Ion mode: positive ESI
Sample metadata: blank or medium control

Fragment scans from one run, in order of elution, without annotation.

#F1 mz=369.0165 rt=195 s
• 76.966; I=343
• 85.063; I=329
• 134.994; I=371
• 246.919; I=357
• 260.024; I=428
• 262.924; I=357
• 269.052; I=414
• 287.888; I=543
• 309.859; I=343
• 333.953; I=671
• 339.726; I=471
• 348.004; I=700
• 348.669; I=600
• 349.005; I=1000
• 355.952; I=900
• 358.022; I=529
• 367.201; I=471
• 367.228; I=414

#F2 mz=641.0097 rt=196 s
• 154.931; I=200
• 269.937; I=287
• 301.102; I=200
• 329.982; I=240
• 340.885; I=160
• 369.979; I=173
• 371.856; I=207
• 415.932; I=200
• 426.020; I=200
• 450.894; I=220
• 490.020; I=247
• 512.959; I=173
• 513.512; I=187
• 517.994; I=233
• 559.102; I=167
• 562.010; I=167
• 602.021; I=1000
• 603.034; I=220

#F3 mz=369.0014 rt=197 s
• 153.025; I=488
• 201.186; I=791
• 207.963; I=604
• 217.090; I=488
• 229.921; I=488
• 247.934; I=628
• 251.952; I=768
• 255.888; I=698
• 290.815; I=535
• 301.084; I=488
• 328.993; I=558
• 329.905; I=582
• 334.402; I=488
• 334.947; I=582
• 338.995; I=1000
• 344.920; I=512
• 348.753; I=535
• 349.006; I=814

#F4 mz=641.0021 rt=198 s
• 160.926; I=111
• 229.003; I=135
• 254.933; I=135
• 301.827; I=123
• 325.967; I=94
• 354.979; I=115
• 367.818; I=90
• 435.974; I=98
• 459.984; I=98
• 484.996; I=94
• 486.014; I=94
• 515.463; I=102
• 602.020; I=324
• 603.030; I=156
• 616.006; I=98
• 617.956; I=127
• 623.041; I=246
• 641.001; I=1000

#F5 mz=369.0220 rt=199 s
• 128.952; I=442
• 135.073; I=442
• 167.933; I=673
• 227.921; I=481
• 228.912; I=461
• 243.955; I=577
• 245.931; I=1000
• 246.921; I=442
• 247.906; I=481
• 280.973; I=539
• 293.058; I=481
• 304.992; I=461
• 324.950; I=519
• 336.127; I=596
• 348.008; I=711
• 348.991; I=885
• 349.202; I=519
• 367.120; I=500

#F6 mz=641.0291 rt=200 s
• 259.895; I=679
• 263.162; I=482
• 299.025; I=482
• 342.847; I=464
• 360.838; I=411
• 390.880; I=429
• 422.475; I=500
• 442.887; I=429
• 458.880; I=572
• 462.957; I=447
• 495.932; I=429
• 518.002; I=929
• 580.859; I=482
• 582.016; I=1000
• 601.901; I=697
• 602.011; I=893
• 602.059; I=608
• 617.007; I=554

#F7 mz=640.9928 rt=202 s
• 186.988; I=273
• 189.986; I=318
• 191.044; I=295
• 192.939; I=352
• 220.999; I=318
• 243.939; I=466
• 332.996; I=284
• 360.920; I=284
• 455.984; I=284
• 482.453; I=307
• 509.811; I=295
• 521.972; I=432
• 536.949; I=307
• 537.255; I=295
• 602.022; I=1000
• 603.038; I=625
• 604.016; I=284
• 616.028; I=284

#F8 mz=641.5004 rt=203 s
• 225.932; I=200
• 233.007; I=207
• 246.919; I=179
• 277.982; I=171
• 343.044; I=214
• 351.952; I=364
• 415.825; I=179
• 429.837; I=179
• 455.017; I=264
• 523.070; I=221
• 550.976; I=314
• 554.983; I=200
• 591.457; I=221
• 602.027; I=1000
• 621.973; I=186
• 622.035; I=443
• 637.961; I=214
• 641.502; I=207

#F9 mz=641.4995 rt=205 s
• 207.979; I=409
• 260.967; I=545
• 307.086; I=515
• 307.990; I=470
• 312.984; I=348
• 383.930; I=333
• 442.946; I=348
• 480.886; I=394
• 515.069; I=394
• 521.326; I=424
• 521.982; I=606
• 540.007; I=439
• 554.776; I=333
• 562.007; I=545
• 594.159; I=379
• 602.018; I=1000
• 638.947; I=409
• 641.497; I=485

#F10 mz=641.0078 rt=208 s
• 195.905; I=160
• 200.983; I=127
• 232.022; I=149
• 252.984; I=149
• 260.931; I=149
• 276.930; I=215
• 290.007; I=171
• 315.048; I=122
• 432.974; I=138
• 450.919; I=133
• 480.451; I=127
• 517.799; I=127
• 518.153; I=149
• 523.073; I=160
• 593.071; I=127
• 602.027; I=525
• 621.183; I=166
• 641.006; I=1000

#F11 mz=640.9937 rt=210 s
• 227.925; I=447
• 247.936; I=411
• 263.979; I=518
• 266.940; I=732
• 311.950; I=447
• 360.927; I=428
• 362.946; I=428
• 417.001; I=607
• 457.897; I=607
• 459.892; I=500
• 501.993; I=518
• 518.005; I=482
• 541.084; I=518
• 559.015; I=500
• 562.431; I=447
• 582.021; I=839
• 602.020; I=696
• 641.000; I=1000

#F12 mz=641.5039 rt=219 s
• 186.965; I=255
• 207.949; I=237
• 222.870; I=237
• 246.993; I=227
• 248.975; I=237
• 258.960; I=227
• 261.125; I=337
• 297.948; I=291
• 300.972; I=218
• 467.443; I=264
• 471.002; I=227
• 489.935; I=273
• 496.153; I=264
• 557.447; I=245
• 582.016; I=464
• 602.026; I=1000
• 637.974; I=300
• 641.501; I=355

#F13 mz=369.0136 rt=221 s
• 180.991; I=363
• 186.965; I=350
• 212.914; I=650
• 230.958; I=625
• 234.952; I=475
• 238.896; I=387
• 240.928; I=325
• 245.022; I=363
• 289.043; I=363
• 289.279; I=350
• 296.939; I=400
• 313.945; I=600
• 328.745; I=350
• 339.005; I=938
• 349.008; I=1000
• 357.016; I=375
• 359.903; I=450
• 367.207; I=663

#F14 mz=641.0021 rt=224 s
• 173.014; I=363
• 213.076; I=363
• 227.014; I=550
• 247.940; I=312
• 328.001; I=325
• 346.818; I=300
• 364.875; I=337
• 366.091; I=413
• 415.993; I=312
• 435.970; I=375
• 438.878; I=312
• 475.977; I=312
• 553.412; I=312
• 558.508; I=363
• 559.923; I=337
• 578.988; I=337
• 602.033; I=638
• 641.000; I=1000

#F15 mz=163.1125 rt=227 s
• 101.038; I=243
• 114.021; I=221
• 116.968; I=147
• 128.048; I=279
• 137.058; I=206
• 140.027; I=147
• 140.064; I=309
• 148.841; I=140
• 149.066; I=1000
• 151.035; I=206
• 151.069; I=177
• 152.064; I=294
• 160.072; I=169

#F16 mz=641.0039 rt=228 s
• 160.990; I=199
• 211.992; I=248
• 234.991; I=262
• 268.995; I=177
• 339.001; I=227
• 395.952; I=170
• 421.777; I=262
• 464.712; I=170
• 481.010; I=191
• 487.006; I=213
• 561.022; I=163
• 591.472; I=206
• 602.026; I=482
• 602.101; I=184
• 603.008; I=191
• 637.969; I=340
• 639.303; I=191
• 641.002; I=1000

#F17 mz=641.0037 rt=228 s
• 230.951; I=95
• 272.916; I=118
• 336.053; I=135
• 409.845; I=112
• 418.897; I=132
• 428.425; I=115
• 437.978; I=95
• 471.879; I=128
• 513.903; I=95
• 518.006; I=223
• 519.010; I=122
• 549.870; I=128
• 581.517; I=98
• 602.012; I=122
• 603.020; I=122
• 619.966; I=125
• 622.039; I=112
• 641.010; I=1000

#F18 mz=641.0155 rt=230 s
• 193.009; I=349
• 245.936; I=476
• 255.901; I=365
• 272.030; I=444
• 434.433; I=365
• 494.909; I=413
• 502.802; I=397
• 518.001; I=714
• 519.359; I=428
• 523.464; I=476
• 562.008; I=428
• 566.080; I=476
• 582.012; I=730
• 598.881; I=428
• 602.033; I=1000
• 606.101; I=365
• 622.026; I=730
• 634.988; I=555

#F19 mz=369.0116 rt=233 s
• 79.051; I=674
• 167.019; I=674
• 193.941; I=628
• 229.914; I=628
• 254.926; I=651
• 266.154; I=744
• 276.987; I=768
• 277.737; I=604
• 338.677; I=954
• 339.771; I=674
• 347.160; I=814
• 348.003; I=837
• 348.693; I=582
• 348.718; I=884
• 349.005; I=1000
• 349.869; I=651
• 355.960; I=884
• 360.009; I=744

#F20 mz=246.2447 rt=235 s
• 82.947; I=49
• 88.077; I=80
• 107.042; I=61
• 139.005; I=46
• 165.039; I=63
• 185.045; I=51
• 203.223; I=39
• 204.935; I=39
• 212.014; I=66
• 223.035; I=66
• 224.972; I=80
• 228.232; I=97
• 229.233; I=56
• 231.993; I=54
• 234.918; I=61
• 246.243; I=1000

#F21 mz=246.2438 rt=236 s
• 88.068; I=76
• 105.070; I=92
• 106.086; I=152
• 146.997; I=49
• 153.026; I=106
• 162.919; I=43
• 197.967; I=98
• 228.054; I=51
• 228.230; I=43
• 246.246; I=1000

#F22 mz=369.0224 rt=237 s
• 205.970; I=360
• 220.053; I=333
• 228.011; I=440
• 228.908; I=360
• 229.924; I=360
• 259.984; I=453
• 266.052; I=360
• 274.932; I=373
• 332.902; I=493
• 333.991; I=347
• 338.715; I=373
• 339.003; I=880
• 339.734; I=480
• 340.004; I=480
• 343.150; I=480
• 348.004; I=760
• 349.004; I=1000
• 359.010; I=413

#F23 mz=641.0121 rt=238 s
• 198.994; I=126
• 210.941; I=120
• 219.069; I=153
• 225.975; I=142
• 228.982; I=120
• 232.887; I=164
• 238.998; I=164
• 286.102; I=115
• 287.032; I=120
• 340.915; I=120
• 406.070; I=120
• 439.047; I=137
• 525.092; I=131
• 553.456; I=120
• 582.982; I=142
• 602.010; I=524
• 623.065; I=131
• 641.010; I=1000

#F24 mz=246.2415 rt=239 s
• 158.992; I=44
• 165.020; I=62
• 177.011; I=98
• 183.016; I=32
• 185.003; I=64
• 189.914; I=66
• 212.965; I=56
• 221.987; I=32
• 225.061; I=58
• 228.232; I=80
• 243.800; I=38
• 246.244; I=1000

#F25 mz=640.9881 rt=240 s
• 217.939; I=150
• 248.911; I=101
• 285.946; I=106
• 330.910; I=119
• 332.961; I=123
• 335.165; I=123
• 364.974; I=106
• 375.036; I=101
• 456.026; I=163
• 540.036; I=137
• 560.343; I=110
• 568.377; I=119
• 581.989; I=128
• 583.435; I=110
• 602.021; I=344
• 603.024; I=106
• 616.967; I=106
• 640.995; I=1000

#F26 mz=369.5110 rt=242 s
• 123.039; I=592
• 132.928; I=714
• 147.953; I=612
• 188.024; I=510
• 202.932; I=653
• 221.935; I=551
• 247.944; I=898
• 271.933; I=735
• 276.918; I=592
• 283.107; I=796
• 285.975; I=531
• 287.944; I=694
• 323.990; I=592
• 348.712; I=571
• 349.002; I=1000
• 349.999; I=531
• 358.013; I=592
• 360.009; I=612

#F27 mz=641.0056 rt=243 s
• 202.940; I=234
• 242.925; I=281
• 253.945; I=211
• 288.880; I=172
• 354.974; I=250
• 393.942; I=328
• 436.987; I=188
• 439.977; I=188
• 477.989; I=180
• 486.726; I=203
• 544.132; I=234
• 559.427; I=195
• 565.357; I=203
• 566.075; I=242
• 577.550; I=242
• 602.028; I=422
• 617.957; I=297
• 641.010; I=1000

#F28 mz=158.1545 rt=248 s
• 74.932; I=39
• 84.956; I=44
• 97.102; I=39
• 102.090; I=193
• 119.023; I=41
• 125.003; I=50
• 133.964; I=110
• 142.967; I=41
• 145.000; I=75
• 147.062; I=56
• 158.155; I=1000

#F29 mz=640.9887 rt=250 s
• 212.910; I=850
• 243.986; I=500
• 244.927; I=500
• 271.017; I=650
• 296.993; I=725
• 333.971; I=725
• 393.083; I=500
• 446.486; I=950
• 449.870; I=575
• 487.044; I=500
• 538.017; I=550
• 563.798; I=1000
• 575.915; I=575
• 578.887; I=675
• 602.005; I=750
• 602.731; I=700
• 621.957; I=675
• 633.009; I=625

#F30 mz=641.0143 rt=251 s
• 204.975; I=318
• 206.032; I=341
• 228.104; I=388
• 284.010; I=541
• 287.952; I=271
• 351.399; I=259
• 389.043; I=365
• 409.053; I=318
• 434.030; I=341
• 479.981; I=341
• 514.829; I=306
• 514.982; I=259
• 515.507; I=294
• 537.856; I=329
• 542.025; I=259
• 575.475; I=306
• 587.455; I=565
• 602.017; I=1000

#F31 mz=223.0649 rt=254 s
• 115.033; I=358
• 119.086; I=434
• 131.014; I=377
• 144.041; I=528
• 149.013; I=396
• 155.966; I=490
• 180.947; I=472
• 188.959; I=547
• 191.000; I=358
• 209.013; I=755
• 210.019; I=377
• 223.067; I=1000

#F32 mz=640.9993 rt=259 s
• 86.057; I=132
• 250.927; I=149
• 268.011; I=195
• 316.936; I=184
• 392.242; I=190
• 409.853; I=132
• 446.035; I=144
• 476.926; I=144
• 508.353; I=161
• 532.960; I=184
• 534.508; I=195
• 538.825; I=167
• 577.547; I=184
• 602.047; I=236
• 603.029; I=190
• 622.022; I=161
• 623.060; I=184
• 641.004; I=1000

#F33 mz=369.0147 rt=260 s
• 149.012; I=490
• 191.039; I=673
• 194.949; I=490
• 230.926; I=877
• 242.049; I=612
• 243.927; I=592
• 243.944; I=673
• 247.046; I=653
• 247.930; I=857
• 276.987; I=673
• 296.978; I=633
• 309.138; I=571
• 313.940; I=531
• 340.013; I=531
• 349.008; I=796
• 358.009; I=694
• 360.011; I=1000
• 360.935; I=633

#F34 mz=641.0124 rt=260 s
• 83.021; I=314
• 269.944; I=329
• 310.917; I=300
• 334.281; I=414
• 337.192; I=300
• 337.767; I=471
• 338.918; I=300
• 343.232; I=386
• 359.991; I=414
• 477.188; I=343
• 492.905; I=400
• 523.995; I=314
• 526.792; I=329
• 591.089; I=500
• 602.028; I=1000
• 602.066; I=486
• 604.937; I=457
• 620.050; I=386

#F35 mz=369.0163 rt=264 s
• 84.084; I=453
• 166.931; I=347
• 183.065; I=293
• 228.908; I=453
• 265.099; I=333
• 269.944; I=440
• 294.999; I=293
• 304.720; I=467
• 307.980; I=400
• 311.939; I=387
• 321.991; I=320
• 324.974; I=307
• 346.100; I=440
• 348.108; I=480
• 349.011; I=1000
• 350.011; I=400
• 358.007; I=373
• 367.198; I=413

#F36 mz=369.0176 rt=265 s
• 186.940; I=600
• 244.994; I=455
• 245.943; I=491
• 247.938; I=746
• 254.927; I=473
• 265.089; I=382
• 274.968; I=582
• 281.947; I=418
• 294.214; I=382
• 297.997; I=473
• 318.990; I=473
• 326.023; I=545
• 331.251; I=473
• 338.011; I=636
• 345.944; I=436
• 349.205; I=509
• 350.001; I=1000
• 360.008; I=345

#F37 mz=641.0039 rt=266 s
• 115.957; I=250
• 133.088; I=302
• 272.946; I=396
• 289.020; I=281
• 298.858; I=281
• 349.830; I=260
• 352.825; I=292
• 366.968; I=271
• 391.997; I=302
• 418.968; I=469
• 457.534; I=344
• 473.130; I=260
• 514.800; I=281
• 536.511; I=406
• 571.997; I=333
• 602.022; I=573
• 617.985; I=271
• 640.999; I=1000

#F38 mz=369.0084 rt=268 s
• 155.014; I=446
• 185.958; I=569
• 189.961; I=477
• 227.005; I=539
• 228.912; I=769
• 246.978; I=554
• 247.857; I=446
• 269.102; I=492
• 274.932; I=846
• 328.826; I=631
• 332.035; I=446
• 338.002; I=523
• 339.999; I=1000
• 344.747; I=523
• 349.003; I=615
• 349.253; I=508
• 360.015; I=446
• 367.188; I=615

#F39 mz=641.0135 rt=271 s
• 136.919; I=500
• 159.004; I=659
• 206.997; I=591
• 212.911; I=591
• 217.059; I=500
• 239.057; I=1000
• 291.951; I=546
• 301.967; I=591
• 357.973; I=523
• 398.892; I=523
• 410.875; I=523
• 433.966; I=636
• 438.206; I=568
• 484.813; I=636
• 517.999; I=500
• 601.993; I=682
• 622.002; I=750
• 624.038; I=523

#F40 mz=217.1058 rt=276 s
• 76.927; I=68
• 87.046; I=71
• 98.975; I=65
• 117.998; I=68
• 152.023; I=75
• 174.005; I=109
• 193.001; I=71
• 196.084; I=85
• 205.950; I=105
• 217.105; I=1000

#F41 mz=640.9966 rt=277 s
• 157.006; I=474
• 230.863; I=684
• 232.042; I=474
• 245.945; I=579
• 327.995; I=737
• 335.408; I=526
• 338.863; I=737
• 396.912; I=921
• 440.464; I=605
• 469.066; I=1000
• 514.028; I=553
• 516.127; I=737
• 553.041; I=500
• 553.098; I=631
• 589.027; I=631
• 602.015; I=921
• 603.788; I=763
• 637.966; I=553

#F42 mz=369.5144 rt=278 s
• 99.988; I=284
• 212.916; I=605
• 251.924; I=346
• 256.959; I=444
• 262.171; I=296
• 271.227; I=346
• 273.004; I=296
• 292.939; I=296
• 309.195; I=309
• 317.005; I=321
• 328.011; I=358
• 329.995; I=346
• 339.245; I=296
• 348.006; I=309
• 348.745; I=383
• 349.006; I=1000
• 358.005; I=741
• 360.015; I=309

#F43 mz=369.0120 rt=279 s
• 98.041; I=260
• 157.011; I=323
• 166.949; I=302
• 247.931; I=1000
• 251.963; I=229
• 268.981; I=396
• 285.171; I=281
• 299.046; I=344
• 328.835; I=229
• 330.002; I=302
• 339.000; I=260
• 339.731; I=396
• 347.998; I=333
• 349.001; I=656
• 349.996; I=250
• 350.669; I=260
• 353.972; I=615
• 359.011; I=229

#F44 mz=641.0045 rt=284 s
• 160.958; I=489
• 238.870; I=733
• 293.061; I=622
• 347.164; I=733
• 359.106; I=844
• 499.100; I=578
• 535.008; I=467
• 544.793; I=1000
• 568.846; I=622
• 594.116; I=667
• 602.025; I=778
• 603.033; I=467
• 605.975; I=489
• 609.542; I=778
• 617.042; I=556
• 631.789; I=489
• 639.023; I=489
• 641.004; I=822

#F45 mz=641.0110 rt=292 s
• 203.040; I=592
• 224.953; I=470
• 239.000; I=755
• 313.280; I=612
• 353.947; I=612
• 417.015; I=511
• 447.504; I=470
• 500.807; I=470
• 515.130; I=490
• 516.374; I=551
• 517.942; I=571
• 520.092; I=571
• 540.930; I=490
• 575.260; I=592
• 581.892; I=592
• 591.938; I=817
• 602.023; I=1000
• 632.317; I=592

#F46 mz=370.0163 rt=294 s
• 138.986; I=575
• 144.985; I=553
• 168.003; I=575
• 191.901; I=596
• 243.943; I=702
• 247.931; I=681
• 273.136; I=596
• 305.738; I=638
• 307.001; I=766
• 308.987; I=745
• 314.882; I=575
• 316.963; I=1000
• 329.725; I=894
• 337.997; I=596
• 347.994; I=596
• 352.996; I=596
• 357.997; I=681
• 359.011; I=575

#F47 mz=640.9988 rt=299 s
• 247.930; I=209
• 267.038; I=152
• 311.946; I=139
• 352.085; I=165
• 375.886; I=190
• 414.962; I=146
• 516.852; I=190
• 547.518; I=190
• 557.087; I=190
• 564.054; I=177
• 571.058; I=215
• 592.059; I=139
• 602.026; I=234
• 616.702; I=133
• 618.455; I=215
• 621.544; I=139
• 638.086; I=171
• 641.006; I=1000

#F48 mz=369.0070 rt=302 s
• 188.959; I=407
• 202.981; I=610
• 225.960; I=491
• 245.946; I=559
• 247.950; I=1000
• 271.941; I=763
• 285.957; I=627
• 287.945; I=441
• 292.016; I=424
• 308.993; I=424
• 313.963; I=390
• 321.109; I=508
• 332.975; I=441
• 334.415; I=407
• 338.007; I=848
• 339.004; I=610
• 358.004; I=746
• 367.254; I=407

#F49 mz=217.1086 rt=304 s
• 111.121; I=66
• 183.117; I=116
• 183.141; I=51
• 189.020; I=51
• 198.190; I=87
• 210.915; I=60
• 217.106; I=1000

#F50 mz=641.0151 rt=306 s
• 125.989; I=245
• 201.032; I=309
• 238.003; I=181
• 303.076; I=234
• 334.943; I=372
• 340.842; I=309
• 363.022; I=213
• 381.208; I=192
• 407.945; I=394
• 457.982; I=223
• 485.945; I=192
• 498.898; I=223
• 523.486; I=213
• 535.091; I=223
• 537.017; I=202
• 600.995; I=202
• 616.980; I=192
• 641.006; I=1000

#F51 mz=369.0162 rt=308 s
• 117.997; I=604
• 218.999; I=642
• 243.945; I=528
• 244.925; I=792
• 247.927; I=585
• 282.926; I=528
• 308.995; I=623
• 311.012; I=585
• 312.951; I=585
• 324.908; I=509
• 338.004; I=773
• 339.668; I=623
• 343.047; I=566
• 344.147; I=679
• 348.390; I=906
• 349.002; I=698
• 360.008; I=717
• 367.214; I=1000

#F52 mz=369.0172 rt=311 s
• 163.005; I=277
• 170.964; I=277
• 171.108; I=265
• 183.952; I=301
• 228.904; I=265
• 245.934; I=603
• 247.942; I=265
• 267.939; I=374
• 272.078; I=301
• 288.692; I=446
• 290.889; I=325
• 297.985; I=265
• 298.128; I=398
• 349.005; I=1000
• 350.992; I=374
• 358.014; I=337
• 360.011; I=783
• 367.228; I=470

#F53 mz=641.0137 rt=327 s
• 164.965; I=579
• 196.915; I=605
• 261.051; I=710
• 281.139; I=763
• 289.939; I=658
• 294.941; I=605
• 309.050; I=842
• 326.896; I=579
• 336.902; I=658
• 422.919; I=710
• 488.568; I=658
• 509.955; I=842
• 519.040; I=631
• 519.998; I=974
• 588.066; I=631
• 599.018; I=1000
• 602.033; I=684
• 618.998; I=631

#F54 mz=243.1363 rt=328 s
• 111.997; I=89
• 129.984; I=46
• 150.950; I=56
• 195.973; I=105
• 213.975; I=48
• 235.174; I=59
• 243.140; I=1000

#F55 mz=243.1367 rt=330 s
• 91.052; I=61
• 231.004; I=58
• 243.138; I=1000

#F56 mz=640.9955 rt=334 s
• 241.073; I=615
• 244.925; I=846
• 256.983; I=871
• 293.887; I=615
• 307.093; I=615
• 347.948; I=615
• 354.922; I=641
• 358.887; I=590
• 363.900; I=769
• 402.471; I=1000
• 426.012; I=820
• 451.019; I=641
• 502.548; I=615
• 582.015; I=641
• 602.008; I=692
• 615.020; I=718
• 618.976; I=769
• 637.843; I=641

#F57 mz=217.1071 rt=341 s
• 117.009; I=61
• 120.938; I=81
• 128.942; I=77
• 134.885; I=58
• 151.940; I=135
• 162.945; I=52
• 169.991; I=71
• 194.999; I=119
• 212.944; I=71
• 217.104; I=1000

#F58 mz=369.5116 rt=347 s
• 167.962; I=515
• 197.008; I=394
• 219.021; I=439
• 246.917; I=424
• 247.929; I=515
• 271.926; I=636
• 279.979; I=455
• 293.916; I=424
• 320.025; I=470
• 328.707; I=439
• 339.032; I=576
• 339.996; I=849
• 349.001; I=1000
• 351.234; I=439
• 353.799; I=409
• 358.010; I=788
• 360.016; I=894
• 367.213; I=409

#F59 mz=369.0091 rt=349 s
• 112.051; I=394
• 123.024; I=541
• 131.084; I=951
• 181.074; I=361
• 203.889; I=558
• 218.060; I=459
• 229.925; I=344
• 230.927; I=361
• 247.943; I=1000
• 276.970; I=377
• 297.992; I=377
• 348.676; I=377
• 349.758; I=361
• 350.007; I=361
• 350.110; I=492
• 354.003; I=361
• 358.009; I=656
• 360.006; I=803

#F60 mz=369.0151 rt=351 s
• 77.003; I=542
• 153.156; I=604
• 194.900; I=688
• 247.932; I=979
• 264.847; I=542
• 264.932; I=708
• 267.983; I=750
• 277.099; I=708
• 307.109; I=458
• 313.951; I=479
• 324.051; I=688
• 338.233; I=542
• 339.006; I=562
• 339.717; I=729
• 348.010; I=625
• 349.005; I=1000
• 358.017; I=479
• 367.110; I=479
